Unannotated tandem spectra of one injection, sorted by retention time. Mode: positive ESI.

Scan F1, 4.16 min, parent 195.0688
70.032=4%, 83.029=9%, 98.030=5%, 109.013=4%, 110.044=28%, 123.017=15%, 138.042=100%, 139.044=5%, 195.068=25%

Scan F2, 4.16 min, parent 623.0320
125.966=4%, 269.923=4%, 287.936=4%, 289.932=9%, 291.927=5%, 331.943=11%, 351.950=8%, 353.947=5%, 373.956=4%, 393.964=21%, 413.971=16%, 415.965=16%, 455.982=19%, 457.977=7%, 475.989=21%, 477.985=36%, 478.981=4%, 540.003=100%, 541.007=9%, 558.014=32%, 623.031=80%

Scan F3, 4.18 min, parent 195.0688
83.029=10%, 109.012=4%, 110.044=29%, 123.016=15%, 138.042=100%, 154.051=4%, 195.069=27%

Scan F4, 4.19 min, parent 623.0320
269.923=5%, 287.936=5%, 289.931=8%, 290.915=5%, 291.927=4%, 311.938=4%, 329.949=5%, 331.943=13%, 351.950=8%, 353.946=5%, 373.955=5%, 393.963=22%, 413.971=14%, 415.966=14%, 455.982=19%, 457.978=6%, 475.991=24%, 477.985=36%, 540.004=100%, 541.008=9%, 558.015=31%, 623.032=71%

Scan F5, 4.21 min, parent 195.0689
70.032=4%, 83.029=8%, 109.012=4%, 110.044=26%, 123.016=17%, 138.042=100%, 195.069=26%

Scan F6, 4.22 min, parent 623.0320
125.966=4%, 269.923=6%, 289.931=9%, 290.915=4%, 291.927=4%, 311.937=4%, 331.944=14%, 333.940=4%, 351.951=11%, 353.946=5%, 373.956=5%, 393.963=25%, 395.959=4%, 413.970=16%, 415.967=15%, 455.983=21%, 457.980=7%, 475.989=25%, 477.985=38%, 478.984=5%, 540.004=100%, 541.006=8%, 558.015=33%, 623.031=80%

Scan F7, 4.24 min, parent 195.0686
83.029=10%, 109.011=6%, 110.044=27%, 123.017=19%, 138.042=100%, 139.045=4%, 195.068=26%

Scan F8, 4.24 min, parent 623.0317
269.923=5%, 287.935=4%, 289.931=8%, 290.915=4%, 311.938=4%, 331.943=14%, 351.952=8%, 353.945=5%, 373.956=4%, 393.964=24%, 395.958=5%, 413.970=15%, 415.967=15%, 455.982=21%, 457.977=6%, 475.990=24%, 477.985=38%, 478.985=5%, 540.004=100%, 541.006=10%, 558.014=32%, 623.031=81%

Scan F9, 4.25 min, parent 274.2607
70.034=6%, 84.047=8%, 88.045=17%, 91.024=16%, 98.947=11%, 106.058=11%, 110.043=24%, 112.061=12%, 117.044=10%, 120.054=10%, 129.074=6%, 130.041=7%, 155.062=8%, 160.070=5%, 179.065=6%, 179.084=7%, 190.059=6%, 191.070=10%, 192.074=8%, 205.083=11%, 218.091=16%, 233.116=6%, 235.151=11%, 256.250=21%, 274.261=100%

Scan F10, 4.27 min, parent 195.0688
83.029=7%, 110.044=28%, 123.017=14%, 138.042=100%, 195.069=23%

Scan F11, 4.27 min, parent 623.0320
269.923=5%, 287.935=5%, 289.931=8%, 290.915=5%, 291.926=4%, 331.944=13%, 351.952=10%, 353.946=5%, 393.964=23%, 395.959=5%, 413.971=14%, 415.966=15%, 455.982=20%, 457.977=7%, 475.990=23%, 477.985=36%, 540.003=100%, 541.005=10%, 558.015=31%, 623.031=76%

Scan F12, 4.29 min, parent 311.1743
70.032=8%, 84.050=12%, 98.947=8%, 108.999=7%, 110.043=18%, 111.016=18%, 111.045=6%, 120.056=5%, 125.035=7%, 129.077=8%, 153.031=27%, 181.031=7%, 181.103=12%, 191.087=20%, 209.099=100%, 210.103=9%, 237.096=13%

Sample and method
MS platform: impact HD
Time: 48 h
Material: bacterial culture extract
Run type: medium control
Medium: Nutrient Broth
Title: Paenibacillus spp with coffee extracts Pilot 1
